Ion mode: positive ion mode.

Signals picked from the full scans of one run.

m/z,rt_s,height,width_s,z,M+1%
203.151,23,4.9e4,2,-,-
527.163,23,4.1e4,2,1,15
171.151,23,2.2e4,2,-,-
146.117,23,2.2e4,1,-,-
116.071,23,5.1e4,2,1,5
144.104,23,2.4e5,2,1,5
134.119,23,1.2e5,2,1,5
230.097,23,3.5e4,2,-,-
160.134,24,2.9e4,1,1,8
348.072,24,2.7e4,2,-,-
158.026,24,2.4e4,39,-,-
204.125,24,4.1e5,2,1,6
177.958,25,7.3e4,8,1,2
84.960,31,7.6e5,1,-,-
298.045,31,7.6e4,2,-,-
316.055,31,3.0e4,1,-,-
88.953,31,2.1e4,1,-,-
174.992,33,1.2e5,3,1,3
219.017,33,9.3e4,2,-,-
188.022,33,3.6e4,3,-,-
237.027,33,2.3e4,2,-,-
169.034,34,1.1e5,2,-,-
113.963,34,2.3e4,78,1,6
204.123,34,4.1e5,2,1,7
123.055,34,6.3e5,2,1,4
133.031,35,5.0e4,2,-,-
150.056,35,2.3e4,2,-,-
137.045,36,2.3e6,3,1,6
159.027,36,1.9e5,3,-,-
220.999,36,1.1e5,3,1,6
119.033,36,3.8e4,3,-,-
137.317,36,3.5e4,2,-,-
282.119,40,2.3e4,3,1,12
153.041,41,2.4e5,3,1,4
236.992,41,2.4e4,3,-,-
348.069,41,2.4e4,4,1,10
202.178,46,8.3e4,5,1,11
261.057,50,2.1e4,7,1,9
329.028,51,2.2e4,5,1,13
267.059,51,3.9e4,3,1,10
136.076,52,1.0e5,4,-,-
182.081,52,7.0e4,3,1,9
165.054,52,8.0e4,4,1,8
182.078,52,7.0e4,3,1,9
123.042,52,4.3e4,4,1,8
119.048,52,3.2e4,4,1,8
147.042,52,2.8e4,4,-,-
266.033,52,2.1e4,4,-,-
189.007,55,3.3e4,3,1,8
196.169,59,6.4e4,42,-,-
132.100,61,3.3e4,3,-,-
216.053,61,3.9e4,3,1,7
84.960,61,8.1e5,1,-,-
214.920,61,8.1e5,1,1,4
298.046,61,8.4e4,2,1,12
88.954,61,2.2e4,1,-,-
136.062,76,5.9e4,5,1,5
290.086,76,2.7e4,5,1,10
268.103,76,2.1e5,5,1,9
152.056,89,3.0e4,6,1,6
291.070,90,2.1e5,6,1,9
137.047,90,1.8e5,6,1,5
559.150,90,2.6e4,3,1,20
307.045,90,7.7e4,7,1,9
214.920,91,7.5e5,1,1,4
84.960,91,7.4e5,1,-,-
298.045,91,8.0e4,1,-,-
316.055,91,2.9e4,1,-,-
362.890,91,2.5e4,2,-,-
214.090,92,6.1e4,207,-,-
236.070,94,2.2e4,68,-,-
173.078,101,9.9e4,5,-,-
273.955,103,2.7e4,58,-,-
203.033,104,2.2e4,63,-,-
143.997,104,1.7e5,84,-,-
128.019,105,2.7e4,115,-,-
166.086,114,2.8e5,2,1,8
120.082,115,1.5e6,2,1,7
103.055,115,1.7e5,2,1,6
250.038,115,4.1e4,3,1,11
320.096,116,6.3e4,2,1,11
250.093,118,4.6e4,2,1,9
488.235,118,6.6e4,2,1,19
214.920,121,8.0e5,1,1,4
84.961,121,7.3e5,1,-,-
344.879,121,1.4e5,2,-,-
298.045,121,6.3e4,1,-,-
362.889,121,2.6e4,1,-,-
472.240,123,2.3e4,2,1,18
217.104,127,7.2e5,2,1,7
220.117,127,3.2e4,2,1,8
230.141,128,9.2e4,2,1,10
384.116,128,2.2e4,2,1,13
232.154,134,3.1e4,2,1,11
302.195,135,3.6e4,2,1,12
261.133,138,1.1e5,1,1,8
298.097,138,6.7e4,3,1,10
485.359,140,5.3e4,2,1,22
243.184,140,3.4e4,2,2,25
188.071,141,8.2e5,2,1,8
146.060,141,1.0e5,2,1,7
118.066,141,5.0e4,2,1,6
205.097,141,3.4e4,2,1,11
170.060,141,2.1e4,2,1,12
577.260,143,3.1e4,2,1,25
305.158,146,4.0e4,2,1,10
214.920,151,8.1e5,1,1,4
84.961,151,7.4e5,1,-,-
474.839,151,1.8e5,1,-,-
344.879,151,1.4e5,1,-,-
298.045,151,4.6e4,1,-,-
167.012,151,2.1e4,116,-,-
349.184,154,3.4e4,2,1,13
709.936,157,3.4e4,2,-,-
710.078,157,3.2e4,2,-,-
828.087,157,2.8e4,2,1,4
710.220,157,2.4e4,2,-,-
709.794,157,2.3e4,2,1,7
316.212,157,1.9e5,2,1,13
393.208,160,2.4e4,2,1,14
388.253,160,2.1e4,2,-,-
777.884,162,6.8e4,2,2,49
777.633,162,3.9e4,2,2,153
948.963,162,2.8e4,3,1,4
758.973,163,9.2e4,2,1,4
759.171,163,7.3e4,2,-,-
758.775,163,7.2e4,3,1,12
948.460,163,6.2e4,2,1,9
948.210,163,5.0e4,2,2,95
759.373,163,4.6e4,2,-,-
758.573,163,3.0e4,2,1,72
432.280,165,3.0e4,2,-,-
437.235,165,2.2e4,2,1,16
599.389,166,3.4e4,2,-,-
97.992,167,6.2e4,174,-,-
609.295,168,9.8e4,2,1,31
305.151,168,5.4e4,2,2,42
476.305,170,2.9e4,2,1,17
235.181,171,4.1e4,2,-,-
565.603,172,2.4e4,2,3,85
520.332,175,2.4e4,2,1,20
304.212,176,5.4e4,2,1,14
564.358,178,2.1e4,2,1,25
214.920,181,7.9e5,1,1,4
84.961,181,7.5e5,1,-,-
474.839,181,1.7e5,1,-,-
344.879,181,1.4e5,1,-,-
298.045,181,4.2e4,2,-,-
255.945,182,2.3e4,119,-,-
258.215,185,3.5e4,2,2,38
243.206,187,3.1e4,2,1,13
239.088,190,3.8e4,3,1,9
182.191,191,1.5e5,2,1,10
241.105,191,3.4e4,2,-,-
430.242,193,2.6e4,2,1,20
185.115,200,2.5e4,3,-,-
769.244,200,2.5e4,4,-,-
705.144,200,2.5e4,5,-,-
750.462,201,3.6e4,2,1,32
214.920,211,7.9e5,1,1,4
84.961,211,7.1e5,1,-,-
186.925,211,1.5e5,2,-,-
298.045,211,3.8e4,1,-,-
171.150,213,3.0e4,2,1,8
218.212,213,1.2e5,2,1,11
695.881,216,2.4e4,2,2,73
233.080,217,1.5e5,2,1,8
326.083,226,2.4e4,2,1,15
914.093,227,4.1e4,2,1,6
761.913,227,3.9e4,2,-,-
914.293,227,3.5e4,2,-,-
913.891,227,3.0e4,2,1,21
761.745,227,2.8e4,2,3,125
762.247,227,2.3e4,2,-,-
914.494,227,2.2e4,3,-,-
734.466,232,5.5e5,3,1,34
756.450,232,1.3e5,2,1,32
576.375,232,1.1e5,3,1,24
214.920,241,8.0e5,1,1,4
84.961,241,7.1e5,1,-,-
344.879,241,1.4e5,1,-,-
298.045,241,3.3e4,2,-,-
479.208,244,2.1e5,2,1,23
558.362,250,1.2e5,2,1,26
716.456,250,4.0e4,2,1,31
738.442,250,1.4e5,3,1,34
540.353,250,2.8e4,2,1,26
471.183,253,2.1e4,2,1,20
435.167,256,2.1e5,3,1,15
246.244,256,1.5e5,2,-,-
187.127,257,7.8e4,3,1,9
261.110,259,5.0e4,3,-,-
716.456,262,1.3e5,2,1,32
558.362,262,5.9e4,2,1,26
261.110,264,1.4e5,3,1,11
463.215,265,2.8e5,2,1,25
214.920,271,8.2e5,1,-,-
84.961,271,7.1e5,1,-,-
344.879,271,1.4e5,1,-,-
158.154,279,7.5e4,3,1,9
477.230,281,3.8e4,2,1,25
225.195,283,3.6e4,3,1,12
292.153,284,4.6e4,3,1,15
309.132,291,2.4e4,3,1,13
142.976,291,2.3e4,257,-,-
299.183,294,3.7e4,3,1,13
274.276,294,4.7e5,2,1,14
130.967,296,2.3e4,182,-,-
290.270,298,4.0e4,2,1,15
616.177,299,7.2e4,3,1,30
214.920,301,7.9e5,1,-,-
84.961,301,6.7e5,1,-,-
186.925,301,1.6e5,2,-,-
298.046,301,3.0e4,2,-,-
362.891,301,2.5e4,3,-,-
125.987,301,1.7e5,110,-,-
200.238,305,7.1e4,3,1,11
288.291,306,4.0e4,2,1,16
215.158,306,3.3e4,3,1,13
491.229,307,4.0e4,2,1,22
242.285,308,1.8e5,3,1,13
230.246,314,2.7e4,3,1,14
344.279,315,2.4e4,3,1,18
280.263,321,3.5e4,3,1,17
387.323,321,8.3e4,3,1,17
346.200,327,4.6e4,3,1,16
459.245,327,6.4e5,3,1,21
475.221,327,1.6e5,3,1,18
429.368,327,3.9e4,3,1,22
459.465,327,3.3e4,2,-,-
288.200,329,3.0e4,3,1,16
413.337,330,1.2e5,3,1,19
214.920,331,7.1e5,1,1,3
84.961,331,5.9e5,1,-,-
298.045,331,2.5e4,2,-,-
302.305,331,4.4e4,3,1,18
318.301,333,2.4e4,3,1,18
288.200,334,4.0e4,3,1,15
354.284,337,1.1e5,3,1,14
359.239,337,8.5e4,3,1,14
337.105,338,9.0e4,3,1,15
468.309,338,5.0e4,3,1,20
228.270,343,4.0e4,3,1,14
289.143,345,6.2e4,2,1,14
284.295,345,2.4e4,2,1,17
282.281,345,1.5e5,3,1,16
494.322,348,1.0e5,3,1,20
255.193,350,3.4e4,3,1,11
372.309,350,1.6e5,3,1,17
299.220,351,1.9e5,3,1,13
343.245,352,4.7e4,3,1,15
321.263,352,2.3e4,3,-,-
302.305,354,2.3e4,3,1,18
520.338,355,7.0e4,3,1,23
568.337,359,3.5e4,3,1,24
478.294,360,8.1e4,3,1,20
398.325,360,6.3e4,4,1,21
502.292,360,5.2e4,3,1,21
214.920,361,7.3e5,1,-,-
84.961,361,6.1e5,1,-,-
520.341,361,9.3e5,3,1,19
544.337,361,1.3e5,3,1,21
542.319,361,1.1e5,3,1,22
279.647,361,1.1e5,3,2,26
104.106,361,8.8e4,4,1,4
520.571,361,4.1e4,2,-,-
604.291,361,3.3e4,3,-,-
369.350,367,8.8e4,40,-,-
424.342,369,2.2e5,3,1,21
496.339,370,2.7e5,3,1,19
104.106,370,3.8e4,3,1,4
518.321,370,3.8e4,3,1,23
267.648,370,3.4e4,3,2,24
480.307,373,3.6e4,5,1,23
370.353,374,2.2e4,16,-,-
546.353,376,3.6e4,3,1,25
269.210,376,1.5e5,2,1,12
752.513,376,5.6e4,3,1,35
313.236,377,7.8e5,3,1,12
291.252,377,4.5e4,3,1,15
708.487,377,1.7e5,3,1,33
454.291,377,1.7e5,3,1,18
357.260,377,1.1e5,3,1,14
335.278,377,5.8e4,3,-,-
713.442,377,2.7e4,3,1,33
669.418,378,4.5e4,3,1,27
664.462,378,2.9e5,3,1,30
276.654,379,3.8e4,2,-,-
496.340,379,2.9e6,3,1,33
518.322,379,1.2e6,3,1,20
267.648,379,4.4e5,3,2,20
496.567,379,2.0e5,3,1,24
580.292,379,1.4e5,3,-,-
104.106,379,1.2e5,5,1,4
515.313,379,1.0e5,2,2,48
496.743,379,7.5e4,3,1,27
534.291,379,6.2e4,3,1,20
518.552,379,5.2e4,3,1,3
459.247,379,5.0e4,3,1,16
496.856,379,4.5e4,3,1,44
309.625,379,4.2e4,3,2,28
478.329,379,3.5e4,3,1,22
597.282,379,2.9e4,3,-,-
603.297,379,2.3e4,3,1,21
620.435,379,4.3e5,3,1,27
625.390,379,6.7e4,3,1,26
480.307,379,2.1e4,3,-,-
576.409,380,5.4e5,3,1,23
581.367,381,8.7e4,3,1,28
366.336,381,6.1e4,3,1,20
522.355,381,9.0e4,3,1,19
532.382,381,4.4e5,3,1,23
537.338,381,1.3e5,3,1,24
488.357,382,3.0e5,3,1,20
493.312,382,2.2e5,3,1,21
421.233,382,6.6e4,3,1,14
471.330,382,2.9e4,3,-,-
449.289,383,2.2e5,3,1,19
444.332,383,1.4e5,3,1,20
405.261,383,2.6e5,4,1,16
361.235,383,1.6e5,3,1,16
427.305,383,3.5e4,4,-,-
383.278,383,2.4e4,4,1,20
400.341,384,1.6e6,3,1,22
400.546,384,9.0e4,3,1,23
332.331,384,4.1e4,3,1,21
422.323,384,3.2e4,3,1,20
400.701,384,2.9e4,2,1,11
480.310,387,4.0e5,3,1,19
502.288,387,4.3e4,3,1,18
518.255,387,2.6e4,3,1,19
259.631,387,2.6e4,3,2,27
475.213,387,2.4e4,3,-,-
462.295,387,2.5e4,3,1,20
440.311,388,6.0e4,3,1,18
522.355,388,1.3e6,3,1,21
544.337,388,4.6e5,3,1,20
280.657,388,1.2e5,3,2,25
522.589,388,6.5e4,3,1,6
606.307,388,3.3e4,3,1,27
438.297,389,1.2e6,3,1,18
104.106,389,8.8e4,6,-,-
460.280,389,8.6e4,3,1,17
504.342,389,6.8e4,3,1,21
438.511,389,6.1e4,3,1,6
238.627,389,5.0e4,4,2,21
476.245,389,4.4e4,3,1,18
433.201,389,2.8e4,3,1,16
482.360,389,2.8e5,3,1,19
524.297,389,3.3e4,3,1,25
260.658,389,2.8e4,3,2,25
426.359,390,8.3e5,2,1,22
372.348,390,6.8e4,3,1,19
448.340,390,2.3e4,3,-,-
480.343,390,4.4e5,2,1,18
502.324,390,6.4e4,3,1,20
426.566,390,4.5e4,3,1,8
214.920,391,7.2e5,1,-,-
84.961,391,6.0e5,1,-,-
344.879,391,1.3e5,2,-,-
383.205,393,1.7e5,3,1,15
342.336,397,3.2e4,3,1,19
464.315,397,1.5e5,4,1,19
452.374,397,4.7e4,3,1,25
326.379,398,2.4e4,3,1,20
508.375,398,4.5e4,3,1,25
506.359,398,2.4e4,4,1,26
548.370,399,2.5e4,3,1,26
414.357,400,2.6e4,3,1,22
358.367,400,3.5e4,3,1,18
510.354,401,3.4e4,3,1,21
368.352,402,9.1e4,3,-,-
327.252,403,8.7e5,3,1,13
371.276,403,8.0e4,3,1,15
305.269,403,4.9e4,3,1,16
349.295,403,3.4e4,3,-,-
283.223,403,2.0e5,3,1,13
428.373,414,1.4e6,3,1,23
428.584,414,7.8e4,3,1,17
450.356,414,5.8e4,3,1,21
428.745,414,2.4e4,2,-,-
524.370,415,6.5e4,3,1,21
454.391,416,1.6e5,3,1,23
400.378,419,3.7e4,3,1,21
285.241,420,3.4e4,3,1,15
387.206,420,2.3e4,3,1,20
214.920,421,6.9e5,1,1,4
84.961,421,5.5e5,1,-,-
344.879,421,1.2e5,2,-,-
425.215,421,1.5e5,3,1,16
480.404,422,3.6e4,3,1,26
482.326,422,5.8e5,3,1,19
504.307,422,8.2e4,3,1,19
464.314,422,3.8e4,3,1,19
341.304,422,2.7e4,4,1,21
260.641,422,2.5e4,4,-,-
482.548,422,2.3e4,2,-,-
520.271,422,2.2e4,4,1,20
546.353,423,6.0e5,3,1,19
562.328,423,2.3e4,3,1,28
